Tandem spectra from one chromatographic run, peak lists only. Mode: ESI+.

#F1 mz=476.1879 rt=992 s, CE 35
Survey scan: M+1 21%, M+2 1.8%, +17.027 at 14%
mz: [148.1626, 291.1551, 301.1460, 329.0582, 458.2768]
relInt: [4, 10, 5, 100, 5]

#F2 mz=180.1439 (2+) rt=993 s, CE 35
mz: [58.0374, 59.0563, 60.0378, 126.1788, 139.9810, 150.8183, 201.1662, 202.2721, 203.1785, 210.2162, 216.1876, 217.2105, 218.4273, 244.3055, 245.2572, 286.2502, 287.3154, 288.3307, 300.3423, 301.2267, 302.2130, 303.3173]
relInt: [34, 45, 17, 1, 4, 6, 13, 5, 1, 3, 74, 10, 4, 3, 2, 100, 12, 3, 44, 32, 8, 3]

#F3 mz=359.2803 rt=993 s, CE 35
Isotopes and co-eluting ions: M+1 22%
mz: [216.1829, 244.1960, 245.2058, 272.2871, 300.2209, 301.1782]
relInt: [1, 43, 6, 12, 100, 21]

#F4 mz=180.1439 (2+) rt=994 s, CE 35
mz: [58.0894, 59.0789, 60.0352, 72.0731, 120.1374, 150.6023, 151.5211, 162.1339, 163.1472, 201.1819, 202.0927, 210.2125, 216.1989, 217.2272, 218.2154, 244.2737, 286.2696, 287.2569, 288.3920, 300.2714, 301.2296, 302.2577]
relInt: [41, 44, 19, 2, 1, 5, 1, 1, 1, 14, 7, 5, 70, 8, 2, 5, 100, 13, 4, 48, 38, 9]

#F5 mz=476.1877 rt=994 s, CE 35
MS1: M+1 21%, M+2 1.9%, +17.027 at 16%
mz: [148.1470, 291.2238, 301.1850, 329.0609, 458.0559]
relInt: [4, 10, 6, 100, 6]

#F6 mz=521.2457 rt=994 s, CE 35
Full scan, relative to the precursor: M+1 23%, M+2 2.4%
mz: [329.0876, 476.1488]
relInt: [7, 100]

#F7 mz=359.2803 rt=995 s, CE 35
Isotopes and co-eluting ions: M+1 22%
mz: [244.2313, 245.2189, 273.2751, 301.3404]
relInt: [16, 33, 12, 100]

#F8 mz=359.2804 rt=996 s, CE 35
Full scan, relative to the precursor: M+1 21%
mz: [216.2411, 244.2538, 245.2582, 272.2637, 273.2431, 300.2413, 301.2131]
relInt: [1, 39, 6, 13, 2, 100, 20]

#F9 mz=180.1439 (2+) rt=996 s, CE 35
mz: [58.0529, 59.0710, 60.1206, 72.1294, 120.1632, 138.9977, 141.7454, 150.8034, 163.1559, 201.1393, 202.2050, 210.1492, 216.1926, 217.2242, 218.2305, 244.2679, 286.2153, 287.3024, 288.2734, 300.3219, 301.2744, 302.3775]
relInt: [33, 42, 17, 2, 2, 2, 2, 4, 2, 14, 6, 3, 78, 7, 2, 6, 100, 15, 3, 49, 35, 8]

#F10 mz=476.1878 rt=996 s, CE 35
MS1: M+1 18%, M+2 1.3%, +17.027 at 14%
mz: [148.1719, 291.1036, 301.1303, 329.1137, 458.0948]
relInt: [4, 10, 6, 100, 8]

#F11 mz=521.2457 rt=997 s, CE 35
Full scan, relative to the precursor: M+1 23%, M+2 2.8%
mz: [328.9922, 390.1200, 476.0839, 502.8109]
relInt: [8, 3, 100, 2]

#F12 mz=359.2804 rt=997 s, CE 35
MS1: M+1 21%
mz: [227.2104, 244.1956, 272.3187, 273.2495, 300.2547, 301.2320, 342.3056]
relInt: [2, 14, 3, 12, 19, 100, 1]

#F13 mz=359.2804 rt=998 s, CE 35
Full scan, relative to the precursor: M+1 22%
mz: [216.2760, 244.1853, 245.2504, 272.2631, 300.2747, 301.2508, 340.0485]
relInt: [2, 39, 6, 12, 100, 15, 1]

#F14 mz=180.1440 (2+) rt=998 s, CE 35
mz: [58.0891, 59.0224, 60.0295, 72.0805, 138.2272, 139.1158, 150.7277, 152.1190, 162.0302, 163.1998, 201.2577, 202.2922, 210.2943, 216.1759, 217.3015, 244.1805, 286.2484, 287.2194, 288.1798, 300.2521, 301.2208, 302.2517]
relInt: [37, 49, 20, 2, 2, 3, 6, 3, 3, 4, 12, 7, 4, 71, 10, 2, 100, 17, 3, 47, 36, 10]

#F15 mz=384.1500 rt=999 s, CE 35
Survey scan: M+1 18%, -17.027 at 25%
mz: [118.9561, 135.1345, 213.0978, 230.9702, 248.8795, 263.0140, 311.9949, 312.8815, 320.9936, 331.1992, 334.7909, 338.2285, 339.0471, 342.9561, 346.8112, 348.3101, 349.0284, 354.1164, 363.0786, 366.2566, 366.9824, 369.1994]
relInt: [20, 2, 3, 8, 20, 1, 3, 2, 2, 6, 2, 2, 3, 2, 2, 26, 69, 2, 2, 37, 100, 1]

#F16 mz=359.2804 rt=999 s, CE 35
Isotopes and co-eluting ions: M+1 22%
mz: [227.1508, 244.1649, 245.2341, 272.2615, 301.2971, 318.7355, 324.9879, 342.0821]
relInt: [5, 15, 33, 3, 100, 1, 1, 2]

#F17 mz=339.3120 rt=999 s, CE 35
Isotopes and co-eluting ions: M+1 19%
mz: [177.1362, 210.2002, 217.1017, 235.1595, 251.0672, 252.2819, 280.2258, 321.1141, 323.1296]
relInt: [2, 34, 1, 5, 1, 8, 100, 2, 1]

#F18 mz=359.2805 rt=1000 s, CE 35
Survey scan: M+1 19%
mz: [216.1768, 244.2119, 245.1833, 272.2739, 273.2723, 300.2335, 301.2478, 341.1785]
relInt: [1, 40, 6, 12, 2, 100, 17, 1]

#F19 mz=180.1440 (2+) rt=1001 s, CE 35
mz: [58.0762, 59.1626, 60.1001, 72.1655, 134.0579, 139.1196, 150.6955, 152.1232, 162.1537, 163.2454, 201.2323, 202.2156, 210.2441, 216.1763, 217.2311, 244.2819, 286.2608, 287.2758, 288.2456, 300.2712, 301.2864, 302.2053]
relInt: [37, 50, 22, 2, 3, 5, 7, 3, 4, 3, 15, 8, 3, 73, 14, 6, 100, 19, 5, 50, 32, 10]

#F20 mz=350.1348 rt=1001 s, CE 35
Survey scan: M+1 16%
mz: [175.1885, 203.0873, 221.0505, 332.1528, 333.1368]
relInt: [8, 51, 100, 59, 1]

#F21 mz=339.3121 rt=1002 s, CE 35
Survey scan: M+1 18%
mz: [210.1806, 217.1281, 235.1561, 252.3186, 280.2448, 321.0684, 323.0838]
relInt: [40, 1, 4, 5, 100, 3, 2]

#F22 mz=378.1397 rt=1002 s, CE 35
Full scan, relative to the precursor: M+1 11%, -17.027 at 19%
mz: [112.0788, 180.2183, 199.1116, 215.8257, 241.0369, 254.8052, 305.1558, 310.0005, 323.2379, 324.3900, 334.3057, 336.8980, 339.7237, 341.8599, 342.9603, 354.8358, 356.8335, 360.1889, 360.7982, 361.9994, 363.3902, 368.6905]
relInt: [2, 23, 100, 2, 3, 2, 4, 12, 2, 2, 4, 23, 2, 6, 9, 2, 2, 64, 81, 3, 2, 46]

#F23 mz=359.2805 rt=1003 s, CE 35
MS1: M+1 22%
mz: [216.2133, 244.2182, 272.3030, 273.2302, 300.2437, 301.2233, 340.1331, 341.0994]
relInt: [1, 39, 14, 2, 100, 18, 2, 2]

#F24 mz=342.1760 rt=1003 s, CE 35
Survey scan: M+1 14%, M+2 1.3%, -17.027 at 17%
mz: [117.1278, 162.9890, 180.1528, 297.1606, 323.7353, 324.7472, 327.0230]
relInt: [19, 73, 2, 1, 19, 100, 1]

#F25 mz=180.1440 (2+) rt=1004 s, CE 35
mz: [58.0200, 59.0690, 60.1321, 72.0250, 138.1948, 139.0793, 150.5568, 152.2633, 162.1675, 163.2057, 201.1745, 202.1905, 216.2370, 217.3333, 244.3194, 272.2196, 286.2472, 287.1948, 288.3705, 300.2526, 301.2806, 302.2569]
relInt: [39, 38, 19, 3, 3, 9, 4, 3, 8, 7, 9, 12, 66, 10, 5, 4, 100, 15, 3, 42, 39, 8]

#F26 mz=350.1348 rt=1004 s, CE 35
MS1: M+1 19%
mz: [175.1627, 203.1006, 221.0493, 287.0476, 304.0734, 332.1666, 333.2262]
relInt: [9, 57, 100, 1, 1, 58, 1]

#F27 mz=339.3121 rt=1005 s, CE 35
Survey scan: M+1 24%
mz: [177.1883, 210.2106, 252.2750, 280.2358, 320.8990, 323.0014]
relInt: [1, 39, 6, 100, 2, 2]

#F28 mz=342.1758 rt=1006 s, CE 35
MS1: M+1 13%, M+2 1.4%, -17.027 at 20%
mz: [117.1166, 162.9487, 180.2096, 281.2175, 282.3191, 322.9779]
relInt: [21, 100, 2, 1, 1, 5]

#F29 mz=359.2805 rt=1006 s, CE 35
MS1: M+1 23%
mz: [244.2080, 272.2834, 300.2375, 341.0255]
relInt: [37, 12, 100, 2]

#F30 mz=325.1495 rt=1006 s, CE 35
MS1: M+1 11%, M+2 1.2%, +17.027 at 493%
mz: [117.1448, 163.0406, 194.1867, 201.0210, 210.2241, 227.1075, 249.2521, 265.7774, 267.2194, 271.0890, 279.0028, 280.2025, 280.8371, 282.2173, 283.2645, 283.9743, 289.1476, 296.9285, 301.9048, 307.0761, 307.8597, 308.9312]
relInt: [74, 100, 1, 1, 11, 2, 1, 6, 2, 2, 8, 2, 2, 5, 5, 22, 4, 2, 2, 24, 3, 4]

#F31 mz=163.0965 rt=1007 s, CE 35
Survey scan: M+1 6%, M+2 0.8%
mz: [58.0750, 89.0303, 101.0681, 105.0920, 107.0624, 117.1379, 119.0405, 120.9758, 122.0176, 132.1292, 135.0189, 139.9122, 145.1703, 147.0428, 152.8986]
relInt: [1, 29, 7, 1, 100, 16, 7, 5, 3, 2, 20, 2, 26, 3, 1]

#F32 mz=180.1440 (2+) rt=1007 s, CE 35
mz: [58.0570, 59.0606, 60.0567, 138.0240, 139.0533, 150.6755, 152.0929, 162.1542, 163.1215, 201.1717, 202.1647, 216.1968, 217.2367, 244.3353, 272.2889, 273.2724, 286.2240, 287.2604, 288.3368, 300.2365, 301.2223, 302.3845]
relInt: [40, 44, 21, 5, 9, 6, 7, 7, 11, 12, 6, 58, 17, 7, 13, 4, 100, 17, 9, 48, 35, 10]

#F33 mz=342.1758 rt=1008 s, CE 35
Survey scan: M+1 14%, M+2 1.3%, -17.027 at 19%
mz: [117.1185, 162.9506, 180.1340, 281.3501, 322.9928, 323.9575, 324.7824]
relInt: [15, 77, 2, 1, 3, 22, 100]

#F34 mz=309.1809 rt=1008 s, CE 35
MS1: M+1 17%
mz: [100.1173, 174.9464, 267.9924, 290.8422]
relInt: [100, 1, 2, 3]

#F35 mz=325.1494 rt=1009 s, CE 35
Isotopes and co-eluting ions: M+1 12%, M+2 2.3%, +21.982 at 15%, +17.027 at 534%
mz: [117.1420, 145.0809, 162.9867, 212.9153, 219.0729, 239.2557, 264.1442, 266.1948, 278.9043, 280.0444, 281.1084, 282.1328, 282.9147, 283.9890, 296.7647, 300.9869, 301.9037, 307.1111, 307.9045, 309.1523, 312.9955, 316.0657]
relInt: [45, 3, 100, 2, 1, 2, 2, 67, 8, 4, 5, 6, 2, 27, 6, 3, 7, 18, 2, 5, 3, 4]

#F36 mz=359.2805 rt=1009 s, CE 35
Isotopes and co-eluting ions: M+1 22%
mz: [244.1928, 272.2938, 300.3026, 341.1095]
relInt: [39, 13, 100, 2]

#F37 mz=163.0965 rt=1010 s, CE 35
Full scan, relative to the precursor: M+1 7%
mz: [58.0415, 87.0428, 101.0962, 107.0029, 117.1452, 118.9844, 121.0739, 122.0353, 126.9404, 135.0673, 142.0832, 147.0170, 151.1689]
relInt: [1, 1, 7, 100, 10, 6, 5, 2, 2, 14, 2, 6, 1]

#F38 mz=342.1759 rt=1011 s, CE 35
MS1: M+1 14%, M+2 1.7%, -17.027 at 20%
mz: [117.0958, 162.9496, 180.1199, 281.2468, 282.2315, 283.2465, 296.0134, 297.1670, 300.9372, 318.8545, 322.0501, 323.3044, 327.0444, 333.1347]
relInt: [20, 100, 2, 1, 2, 2, 2, 3, 3, 3, 4, 6, 2, 1]

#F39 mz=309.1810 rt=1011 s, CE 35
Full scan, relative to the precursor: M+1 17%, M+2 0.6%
mz: [100.0713, 117.1381, 175.0459, 267.9282, 285.7356, 290.9319]
relInt: [100, 2, 2, 8, 1, 4]

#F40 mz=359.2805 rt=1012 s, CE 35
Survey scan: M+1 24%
mz: [244.2464, 272.2786, 300.2506, 318.0253, 341.1405, 349.8112]
relInt: [34, 12, 100, 2, 3, 1]

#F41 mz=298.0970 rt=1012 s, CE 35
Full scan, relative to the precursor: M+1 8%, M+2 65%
mz: [97.0875, 136.0872, 145.0082, 163.0482, 252.1046, 253.1785, 257.0192, 274.8790, 280.3322, 282.2029]
relInt: [1, 100, 1, 6, 1, 11, 1, 1, 1, 2]

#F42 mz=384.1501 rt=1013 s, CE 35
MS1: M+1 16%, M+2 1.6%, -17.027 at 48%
mz: [231.1370, 330.7874, 348.1336, 348.9049, 365.1783, 366.7847]
relInt: [1, 3, 2, 21, 1, 100]

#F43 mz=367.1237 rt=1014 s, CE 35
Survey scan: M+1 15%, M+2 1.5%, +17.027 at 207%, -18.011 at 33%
mz: [119.1123, 127.0761, 213.2423, 231.0104, 238.1190, 248.8927, 312.8828, 321.2502, 329.8952, 330.7345, 348.2249, 348.8637, 351.2948, 351.9540, 357.8013]
relInt: [3, 2, 1, 29, 2, 12, 2, 2, 8, 19, 15, 100, 1, 2, 1]

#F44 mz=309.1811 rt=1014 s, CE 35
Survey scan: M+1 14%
mz: [100.0697, 117.0939, 138.8501, 174.9060, 185.1945, 193.1667, 221.1412, 233.0704, 237.1157, 251.1954, 252.9761, 263.0444, 265.1690, 268.0196, 281.0967, 282.1736, 285.8879, 291.0103, 292.1764, 300.0118, 301.1221]
relInt: [100, 3, 1, 10, 1, 2, 1, 3, 2, 2, 3, 3, 2, 29, 1, 5, 7, 33, 1, 4, 2]

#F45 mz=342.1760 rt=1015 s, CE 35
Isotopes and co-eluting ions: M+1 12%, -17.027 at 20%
mz: [117.1393, 163.0466, 178.1953, 180.0979, 200.9863, 244.2243, 270.2112, 273.7948, 277.2520, 279.2148, 282.3108, 283.1963, 284.1709, 296.1898, 297.1872, 300.7444, 302.0729, 305.8805, 306.7922, 323.9902, 324.7816, 325.7794]
relInt: [19, 50, 2, 2, 2, 2, 2, 2, 3, 2, 10, 8, 3, 7, 5, 11, 1, 3, 1, 39, 100, 5]

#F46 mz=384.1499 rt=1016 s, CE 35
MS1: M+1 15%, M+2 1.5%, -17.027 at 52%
mz: [230.9499, 249.0772, 330.1441, 330.9560, 348.2921, 348.9599, 366.3346, 366.9405]
relInt: [2, 2, 2, 3, 4, 24, 30, 100]

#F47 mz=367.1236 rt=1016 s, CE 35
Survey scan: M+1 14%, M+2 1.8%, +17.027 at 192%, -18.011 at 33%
mz: [119.1111, 127.1122, 226.2057, 230.8828, 232.9229, 238.2524, 248.9189, 312.7000, 321.0999, 326.1092, 329.7545, 348.8084]
relInt: [2, 2, 1, 20, 1, 1, 11, 3, 1, 2, 4, 100]

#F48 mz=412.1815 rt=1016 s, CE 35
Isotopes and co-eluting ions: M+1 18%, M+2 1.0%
mz: [127.0338, 138.1714, 213.1113, 229.8356, 231.0670, 249.0614, 289.1496, 299.6961, 329.9039, 331.2853, 340.2891, 348.8753, 353.3112, 366.6563, 368.3772, 370.9199, 375.7503, 377.1083, 389.9084, 394.1548, 395.0901, 402.8645]
relInt: [12, 4, 8, 5, 63, 17, 5, 4, 3, 10, 9, 100, 11, 57, 7, 6, 4, 26, 6, 22, 10, 17]

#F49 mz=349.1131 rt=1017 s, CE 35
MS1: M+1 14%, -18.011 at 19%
mz: [127.1545, 145.0582, 179.1461, 195.2057, 213.0386, 220.1023, 231.0873, 249.0450, 276.3300, 286.1079, 286.9557, 289.1276, 303.0789, 307.3014, 308.0577, 313.1145, 325.7052, 326.7547, 328.8948, 331.1268, 331.9883, 340.1447]
relInt: [24, 9, 3, 3, 4, 4, 100, 51, 8, 3, 4, 9, 19, 4, 17, 16, 9, 5, 6, 57, 3, 26]

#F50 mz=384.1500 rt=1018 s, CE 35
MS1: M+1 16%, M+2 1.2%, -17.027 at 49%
mz: [230.9862, 248.9676, 330.7727, 348.1212, 348.9265, 366.8076]
relInt: [1, 1, 2, 3, 19, 100]

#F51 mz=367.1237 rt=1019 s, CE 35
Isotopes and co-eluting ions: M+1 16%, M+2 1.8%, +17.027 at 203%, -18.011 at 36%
mz: [118.9382, 127.1031, 230.9877, 238.0807, 248.2432, 249.1114, 312.7658, 322.2395, 324.2283, 326.1734, 329.7561, 346.6745, 348.1960, 348.9128, 350.0116, 351.8984, 357.0630, 358.2381, 360.9162]
relInt: [3, 2, 33, 3, 2, 13, 3, 1, 1, 3, 6, 2, 17, 100, 2, 1, 2, 1, 2]

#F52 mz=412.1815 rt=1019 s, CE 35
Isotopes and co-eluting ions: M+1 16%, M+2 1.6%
mz: [127.0706, 145.9781, 231.0436, 249.1342, 270.0560, 289.2839, 304.9468, 315.2576, 331.0723, 346.3130, 348.9400, 358.2119, 365.9186, 366.7369, 367.4249, 368.0638, 370.9818, 375.7141, 377.2430, 393.8022, 395.0776, 403.0786]
relInt: [8, 8, 73, 27, 9, 7, 7, 22, 23, 12, 100, 7, 7, 33, 21, 10, 15, 8, 10, 36, 40, 19]

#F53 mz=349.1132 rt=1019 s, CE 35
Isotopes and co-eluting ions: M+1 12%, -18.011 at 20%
mz: [127.0641, 187.0783, 220.1227, 229.2115, 230.9469, 246.8227, 248.8790, 261.0649, 268.1171, 276.9114, 292.0753, 303.1039, 304.8723, 307.8118, 313.1836, 329.0268, 330.2923, 331.0932, 332.1077, 335.2591, 338.3257, 340.3882]
relInt: [11, 7, 11, 10, 56, 5, 35, 5, 15, 6, 4, 15, 10, 21, 51, 4, 16, 100, 8, 7, 7, 16]

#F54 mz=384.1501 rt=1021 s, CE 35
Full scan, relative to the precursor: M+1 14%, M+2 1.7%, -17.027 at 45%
mz: [230.9146, 248.9682, 330.2984, 331.0113, 348.1051, 348.9290, 366.3103, 367.0132, 369.0964, 375.1675]
relInt: [2, 3, 4, 3, 4, 30, 35, 100, 1, 1]

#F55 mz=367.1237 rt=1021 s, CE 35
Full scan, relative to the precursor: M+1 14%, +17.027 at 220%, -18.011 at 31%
mz: [127.0540, 193.0029, 231.0170, 238.0784, 247.8914, 248.9612, 257.3167, 267.2209, 294.3148, 303.8928, 311.9958, 321.2416, 323.2716, 325.9304, 330.7602, 335.0849, 338.9717, 347.4047, 348.8692, 350.1416, 351.0899, 352.0574]
relInt: [5, 2, 16, 5, 4, 14, 1, 2, 2, 2, 1, 2, 1, 4, 21, 1, 1, 2, 100, 4, 4, 2]

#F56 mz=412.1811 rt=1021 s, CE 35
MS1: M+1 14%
mz: [129.1253, 163.0364, 248.9630, 278.0642, 283.1426, 291.2870, 295.0429, 314.3560, 315.1397, 331.0832, 348.3268, 348.9872, 362.4119, 367.3293, 370.9347, 376.2138, 377.0663, 394.0665, 394.9716, 397.9473, 400.8298, 402.7119]
relInt: [6, 7, 12, 7, 10, 10, 5, 6, 20, 5, 13, 60, 10, 16, 12, 5, 11, 100, 67, 6, 10, 13]

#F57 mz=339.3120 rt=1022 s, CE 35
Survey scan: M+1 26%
mz: [177.1812, 182.1650, 210.1935, 250.9636, 252.2892, 280.2631, 321.1048, 322.0399, 323.0938, 325.0822]
relInt: [1, 1, 34, 2, 6, 100, 3, 1, 4, 1]

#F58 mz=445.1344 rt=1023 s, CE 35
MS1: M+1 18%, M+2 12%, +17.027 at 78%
mz: [147.1300, 195.1404, 201.1405, 251.1273, 291.2381, 308.2045, 308.9485, 315.8592, 341.0583, 357.3735, 359.1053, 371.3169, 372.7673, 399.0548, 403.9345, 409.1596, 419.9732, 425.0277, 426.8163, 428.0392, 429.1452, 435.7910]
relInt: [31, 5, 2, 100, 2, 7, 82, 11, 2, 3, 6, 3, 3, 6, 11, 3, 2, 2, 4, 2, 30, 11]

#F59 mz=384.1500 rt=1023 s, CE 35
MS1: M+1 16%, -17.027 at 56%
mz: [248.9339, 311.9283, 338.2919, 348.0410, 348.9070, 363.3652, 366.2785, 366.8904, 368.9905, 375.9014]
relInt: [2, 2, 1, 5, 42, 1, 39, 100, 2, 1]

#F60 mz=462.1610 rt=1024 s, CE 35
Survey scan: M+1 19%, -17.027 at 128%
mz: [147.0780, 282.8963, 415.9884, 420.9534, 426.0109, 439.7807, 441.6602, 443.8374, 444.6868, 445.4417, 453.3201]
relInt: [5, 2, 2, 2, 2, 3, 1, 14, 100, 1, 4]

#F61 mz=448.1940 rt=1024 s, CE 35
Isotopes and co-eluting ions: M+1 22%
mz: [254.1655, 259.1823, 277.2869, 284.2126, 301.1644, 302.2096, 319.2066, 350.1206, 360.8660, 385.2633, 388.2508, 402.3962, 404.1534, 406.1914, 407.0029, 411.6776, 413.2332, 430.2251, 431.2885, 432.1064, 433.0652, 438.9717]
relInt: [7, 100, 8, 50, 76, 12, 40, 3, 4, 7, 8, 7, 4, 57, 7, 4, 11, 64, 17, 3, 4, 8]

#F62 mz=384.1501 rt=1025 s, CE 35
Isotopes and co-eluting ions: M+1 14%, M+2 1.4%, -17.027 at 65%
mz: [230.9691, 248.8073, 342.8260, 348.0705, 348.9080, 366.2152, 366.8326]
relInt: [1, 1, 1, 5, 26, 18, 100]

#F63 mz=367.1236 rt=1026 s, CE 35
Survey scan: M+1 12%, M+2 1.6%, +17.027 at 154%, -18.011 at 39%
mz: [118.9810, 127.0308, 231.0184, 238.0949, 244.8214, 247.3074, 249.1364, 304.1557, 312.9288, 319.1090, 321.3625, 323.1579, 325.8452, 328.3986, 329.3987, 330.6785, 335.8662, 348.2898, 349.0418, 350.7594, 352.0070, 358.2625]
relInt: [3, 1, 16, 3, 1, 2, 14, 1, 2, 1, 3, 2, 3, 2, 2, 15, 2, 28, 100, 2, 4, 3]

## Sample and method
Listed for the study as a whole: Physcomitrium patens, blank sample
Acquired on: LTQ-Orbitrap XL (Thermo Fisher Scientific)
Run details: strain: Gransden; organism: Physcomitrium patens; tissue: gametophore; treatment: 34S treatment
Study: Physcomitrella patens metabolite analysis using stable isotopes
